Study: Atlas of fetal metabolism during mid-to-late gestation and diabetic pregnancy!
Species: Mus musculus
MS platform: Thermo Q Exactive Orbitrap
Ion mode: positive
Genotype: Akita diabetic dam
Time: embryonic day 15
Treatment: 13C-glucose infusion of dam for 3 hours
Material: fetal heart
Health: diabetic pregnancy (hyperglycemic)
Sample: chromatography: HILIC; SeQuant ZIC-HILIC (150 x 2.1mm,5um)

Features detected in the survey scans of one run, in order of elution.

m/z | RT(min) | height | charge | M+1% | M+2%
166.9748 | 22.85 | 1.9e4 | - | - | -
230.2111 | 22.85 | 1.7e4 | - | - | -
394.3523 | 22.85 | 1.3e4 | - | - | -
212.1384 | 22.85 | 1.3e4 | - | - | -
126.0527 | 22.85 | 1.2e4 | - | - | -
212.0537 | 22.85 | 1.1e4 | - | - | -
249.1851 | 22.85 | 9.7e3 | - | - | -
376.3416 | 22.85 | 9.4e3 | - | - | -
283.2628 | 22.85 | 9.2e3 | - | - | -
201.1850 | 22.85 | 9.0e3 | - | - | -
348.3103 | 22.85 | 7.9e3 | - | - | -
331.1731 | 22.85 | 7.7e3 | - | - | -
362.0226 | 22.85 | 7.6e3 | - | - | -
352.9710 | 22.85 | 6.8e3 | - | - | -
140.9590 | 22.85 | 6.5e3 | - | - | -
290.2686 | 22.91 | 2.3e5 | 1 | 19 | -
250.0506 | 22.91 | 1.1e5 | 1 | 8 | 8
432.2375 | 22.91 | 1.0e5 | 1 | 28 | -
256.0586 | 22.91 | 5.9e4 | - | - | -
258.2425 | 22.91 | 4.5e4 | - | - | -
288.2529 | 22.91 | 4.5e4 | 1 | 20 | -
272.2581 | 22.91 | 3.9e4 | - | - | -
374.9028 | 22.91 | 3.6e4 | - | - | -
222.1487 | 22.91 | 3.5e4 | - | - | -
418.8927 | 22.91 | 2.7e4 | - | - | -
280.1620 | 22.91 | 2.6e4 | - | - | -
244.2268 | 22.91 | 2.6e4 | - | - | -
293.2219 | 22.91 | 2.5e4 | - | - | -
284.1963 | 22.91 | 2.4e4 | - | - | -
332.2790 | 22.91 | 2.3e4 | - | - | -
315.2526 | 22.91 | 2.1e4 | - | - | -
378.9000 | 22.91 | 2.1e4 | - | - | -
452.8803 | 22.91 | 2.0e4 | - | - | -
316.2842 | 22.91 | 1.8e4 | - | - | -
438.3784 | 22.91 | 1.4e4 | - | - | -
246.1961 | 22.91 | 1.3e4 | - | - | -
311.9445 | 22.91 | 1.3e4 | - | - | -
450.0103 | 22.91 | 1.3e4 | - | - | -
353.2657 | 22.91 | 1.2e4 | - | - | -
257.2217 | 22.91 | 1.2e4 | - | - | -
251.1755 | 22.91 | 1.2e4 | - | - | -
680.4789 | 22.91 | 1.2e4 | - | - | -
294.2060 | 22.91 | 1.2e4 | - | - | -
306.2999 | 22.91 | 1.1e4 | - | - | -
212.0782 | 22.91 | 9.8e3 | - | - | -
272.0327 | 22.91 | 9.3e3 | - | - | -
260.2217 | 22.91 | 9.2e3 | - | - | -
270.2791 | 22.91 | 8.9e3 | - | - | -
408.3680 | 22.91 | 8.9e3 | - | - | -
264.1955 | 22.91 | 8.9e3 | - | - | -
287.2214 | 22.91 | 8.8e3 | - | - | -
275.9777 | 22.91 | 8.0e3 | - | - | -
424.3627 | 22.91 | 7.7e3 | - | - | -
242.2112 | 22.91 | 7.2e3 | - | - | -
91.0547 | 22.91 | 6.9e3 | - | - | -
252.1089 | 22.91 | 6.2e3 | - | - | -
278.2111 | 22.97 | 1.5e5 | 1 | 18 | -
228.1956 | 22.97 | 9.6e4 | 1 | 13 | -
250.1799 | 22.97 | 9.0e4 | 1 | 18 | -
295.2376 | 22.97 | 7.2e4 | 1 | 19 | -
415.2110 | 22.97 | 6.7e4 | 1 | 24 | -
256.2632 | 22.97 | 5.7e4 | 1 | 19 | -
212.0620 | 22.97 | 5.2e4 | - | - | -
228.2320 | 22.97 | 5.0e4 | - | - | -
212.1308 | 22.97 | 4.7e4 | - | - | -
200.2009 | 22.97 | 3.8e4 | - | - | -
262.2374 | 22.97 | 3.8e4 | - | - | -
224.2008 | 22.97 | 3.0e4 | - | - | -
375.9368 | 22.97 | 2.9e4 | - | - | -
220.1694 | 22.97 | 2.7e4 | - | - | -
214.1799 | 22.97 | 2.6e4 | - | - | -
406.2220 | 22.97 | 2.6e4 | - | - | -
186.1852 | 22.97 | 2.4e4 | - | - | -
210.1854 | 22.97 | 2.3e4 | - | - | -
216.1957 | 22.97 | 2.1e4 | - | - | -
234.1851 | 22.97 | 2.0e4 | - | - | -
370.9815 | 22.97 | 2.0e4 | - | - | -
258.2060 | 22.97 | 2.0e4 | - | - | -
223.1803 | 22.97 | 1.9e4 | - | - | -
166.0862 | 22.97 | 1.9e4 | - | - | -
545.9983 | 22.97 | 1.9e4 | - | - | -
300.2893 | 22.97 | 1.8e4 | - | - | -
316.1878 | 22.97 | 1.8e4 | - | - | -
214.2165 | 22.97 | 1.7e4 | - | - | -
198.1852 | 22.97 | 1.7e4 | - | - | -
373.9446 | 22.97 | 1.5e4 | - | - | -
338.3412 | 22.97 | 1.5e4 | - | - | -
381.2967 | 22.97 | 1.4e4 | - | - | -
267.2061 | 22.97 | 1.4e4 | - | - | -
242.2473 | 22.97 | 1.4e4 | - | - | -
299.2576 | 22.97 | 1.4e4 | - | - | -
219.0987 | 22.97 | 1.2e4 | - | - | -
241.0855 | 22.97 | 1.2e4 | - | - | -
150.0266 | 22.97 | 1.2e4 | - | - | -
162.1124 | 22.97 | 1.2e4 | - | - | -
163.0753 | 22.97 | 1.1e4 | - | - | -
350.3259 | 22.97 | 1.1e4 | - | - | -
299.3050 | 22.97 | 1.1e4 | - | - | -
232.1905 | 22.97 | 1.1e4 | - | - | -
221.0169 | 22.97 | 1.0e4 | - | - | -
236.1642 | 22.97 | 9.9e3 | - | - | -
265.1908 | 22.97 | 9.0e3 | - | - | -
388.2112 | 22.97 | 9.0e3 | - | - | -
149.0597 | 22.97 | 8.7e3 | - | - | -
264.2067 | 22.97 | 8.7e3 | - | - | -
256.2267 | 22.97 | 8.7e3 | - | - | -
438.8403 | 22.97 | 8.6e3 | - | - | -
194.1538 | 22.97 | 8.6e3 | - | - | -
268.1902 | 22.97 | 8.6e3 | - | - | -
327.0775 | 22.97 | 8.5e3 | - | - | -
269.1854 | 22.97 | 8.3e3 | - | - | -
208.1695 | 22.97 | 8.0e3 | - | - | -
428.2749 | 22.97 | 7.9e3 | - | - | -
170.1538 | 22.97 | 7.6e3 | - | - | -
270.2423 | 22.97 | 7.3e3 | - | - | -
251.1276 | 22.97 | 7.3e3 | - | - | -
445.0548 | 22.97 | 6.8e3 | - | - | -
223.1689 | 22.97 | 6.8e3 | - | - | -
218.9362 | 22.97 | 6.4e3 | - | - | -
237.1959 | 23.02 | 1.4e5 | 1 | 16 | -
249.1959 | 23.02 | 1.3e5 | 1 | 16 | -
117.0701 | 23.02 | 6.6e4 | - | - | -
238.1799 | 23.02 | 6.1e4 | 1 | 14 | -
405.1991 | 23.02 | 4.1e4 | - | - | -
236.0730 | 23.02 | 3.9e4 | - | - | -
172.1695 | 23.02 | 3.3e4 | - | - | -
213.0942 | 23.02 | 3.2e4 | - | - | -
200.1644 | 23.02 | 2.8e4 | - | - | -
236.2007 | 23.02 | 2.3e4 | - | - | -
225.1958 | 23.02 | 2.2e4 | - | - | -
180.1017 | 23.02 | 2.1e4 | - | - | -
353.2065 | 23.02 | 1.8e4 | - | - | -
330.2169 | 23.02 | 1.7e4 | - | - | -
144.1382 | 23.02 | 1.5e4 | - | - | -
261.1593 | 23.02 | 1.4e4 | - | - | -
423.2485 | 23.02 | 1.4e4 | - | - | -
161.0960 | 23.02 | 1.4e4 | - | - | -
181.1333 | 23.02 | 1.3e4 | - | - | -
313.1895 | 23.02 | 1.3e4 | - | - | -
174.1488 | 23.02 | 1.2e4 | - | - | -
230.1174 | 23.02 | 1.2e4 | - | - | -
286.2739 | 23.02 | 1.1e4 | - | - | -
335.1572 | 23.02 | 1.1e4 | - | - | -
222.1848 | 23.02 | 1.1e4 | - | - | -
154.1225 | 23.02 | 1.1e4 | - | - | -
310.2008 | 23.02 | 1.1e4 | - | - | -
122.0966 | 23.02 | 1.1e4 | - | - | -
212.0749 | 23.02 | 1.1e4 | - | - | -
212.1115 | 23.02 | 9.8e3 | - | - | -
193.1699 | 23.02 | 9.4e3 | - | - | -
541.0427 | 23.02 | 9.2e3 | - | - | -
280.9834 | 23.02 | 9.2e3 | - | - | -
208.1807 | 23.02 | 9.1e3 | - | - | -
209.1647 | 23.02 | 8.2e3 | - | - | -
179.1065 | 23.02 | 6.4e3 | - | - | -
352.9210 | 23.02 | 6.2e3 | - | - | -
220.1329 | 23.07 | 5.1e4 | - | - | -
169.1334 | 23.07 | 4.2e4 | - | - | -
212.0590 | 23.07 | 4.1e4 | - | - | -
433.3565 | 23.07 | 1.7e4 | - | - | -
212.0669 | 23.07 | 1.6e4 | - | - | -
156.1382 | 23.07 | 1.2e4 | - | - | -
616.1758 | 23.07 | 1.2e4 | - | - | -
226.1223 | 23.07 | 1.1e4 | - | - | -
125.1074 | 23.07 | 6.8e3 | - | - | -
274.2735 | 23.13 | 2.4e5 | 1 | 17 | -
202.1226 | 23.13 | 3.8e4 | - | - | -
158.0964 | 23.13 | 2.3e4 | - | - | -
195.1855 | 23.13 | 2.1e4 | - | - | -
181.1697 | 23.13 | 2.0e4 | - | - | -
188.9575 | 23.13 | 1.8e4 | - | - | -
400.8868 | 23.13 | 1.7e4 | - | - | -
190.9572 | 23.13 | 1.5e4 | - | - | -
226.1590 | 23.13 | 1.4e4 | - | - | -
245.2009 | 23.13 | 1.3e4 | - | - | -
139.1229 | 23.13 | 1.3e4 | - | - | -
162.0912 | 23.13 | 1.1e4 | - | - | -
250.9874 | 23.13 | 1.1e4 | - | - | -
313.9826 | 23.13 | 1.0e4 | - | - | -
318.9382 | 23.13 | 1.0e4 | - | - | -
167.1542 | 23.13 | 1.0e4 | - | - | -
179.1177 | 23.13 | 6.8e3 | - | - | -
285.2894 | 23.13 | 6.4e3 | - | - | -
246.2424 | 23.19 | 2.1e5 | 1 | 15 | -
218.2112 | 23.19 | 7.7e4 | - | - | -
122.0601 | 23.19 | 7.2e4 | - | - | -
184.1694 | 23.19 | 1.6e4 | - | - | -
144.0807 | 23.19 | 1.5e4 | - | - | -
198.0911 | 23.19 | 1.4e4 | - | - | -
195.1131 | 23.19 | 9.6e3 | - | - | -
313.3206 | 23.19 | 8.9e3 | - | - | -
138.0661 | 23.24 | 1.9e4 | - | - | -
198.0549 | 23.24 | 8.9e3 | - | - | -
614.5703 | 23.24 | 8.4e3 | - | - | -
89.0714 | 23.24 | 4.2e3 | - | - | -
78.9562 | 23.24 | 3.9e3 | - | - | -
642.6017 | 23.30 | 5.8e3 | - | - | -
136.1120 | 23.36 | 8.1e3 | - | - | -
100.0396 | 23.36 | 3.3e3 | - | - | -
390.9632 | 23.42 | 4.8e3 | - | - | -
